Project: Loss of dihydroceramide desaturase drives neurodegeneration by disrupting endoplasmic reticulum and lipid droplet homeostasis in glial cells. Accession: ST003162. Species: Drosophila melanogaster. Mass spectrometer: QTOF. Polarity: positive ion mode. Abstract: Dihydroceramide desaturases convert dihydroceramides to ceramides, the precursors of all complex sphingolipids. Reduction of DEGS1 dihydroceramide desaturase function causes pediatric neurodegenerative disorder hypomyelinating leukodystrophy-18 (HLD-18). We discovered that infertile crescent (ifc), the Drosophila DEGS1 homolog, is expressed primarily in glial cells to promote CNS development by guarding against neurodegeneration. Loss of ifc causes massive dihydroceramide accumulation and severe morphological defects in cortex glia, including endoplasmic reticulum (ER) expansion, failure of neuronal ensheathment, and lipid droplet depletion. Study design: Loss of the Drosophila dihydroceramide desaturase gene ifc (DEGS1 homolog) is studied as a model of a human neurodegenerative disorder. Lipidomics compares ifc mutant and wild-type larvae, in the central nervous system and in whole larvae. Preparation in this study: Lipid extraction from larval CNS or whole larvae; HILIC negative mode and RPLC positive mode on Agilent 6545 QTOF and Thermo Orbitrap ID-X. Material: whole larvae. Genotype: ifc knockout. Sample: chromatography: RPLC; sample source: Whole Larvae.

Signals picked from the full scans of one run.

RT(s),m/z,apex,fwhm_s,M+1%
63,1296.026,4.8e3,8,-
63,922.231,4.8e3,4,-
63,1296.118,4.5e3,8,-
63,1056.047,4.1e3,6,-
63,1295.937,4.0e3,8,-
63,1055.118,3.9e3,5,77
63,1055.042,3.8e3,7,-
63,1136.128,3.7e3,7,61
63,1137.207,3.5e3,7,-
63,1136.280,3.3e3,7,101
63,921.913,3.2e3,4,-
63,1137.356,3.2e3,6,55
63,1386.510,2.9e3,8,-
63,1425.429,2.9e3,8,-
63,1137.511,2.8e3,6,65
63,1386.309,2.7e3,6,-
63,923.603,2.5e3,4,-
63,984.842,2.5e3,7,-
63,274.274,2.3e3,24,-
63,1056.617,2.3e3,5,-
63,1425.627,2.3e3,8,-
63,923.540,2.2e3,4,-
63,1136.437,2.0e3,7,-
63,867.986,2.0e3,5,-
63,1056.753,1.8e3,3,-
63,1262.733,1.8e3,2,-
63,923.345,1.7e3,4,-
63,1233.552,1.6e3,4,-
63,1232.385,1.6e3,5,-
63,1054.113,1.5e3,5,-
63,1342.655,1.3e3,6,-
63,1155.674,1.3e3,3,-
63,1053.621,6.3e3,7,38
63,1135.973,5.0e3,4,-
63,1053.475,4.5e3,6,89
63,1054.905,4.5e3,6,47
63,1054.836,4.3e3,6,80
63,1055.259,4.1e3,5,80
63,1056.192,3.9e3,5,38
63,1260.462,3.9e3,17,-
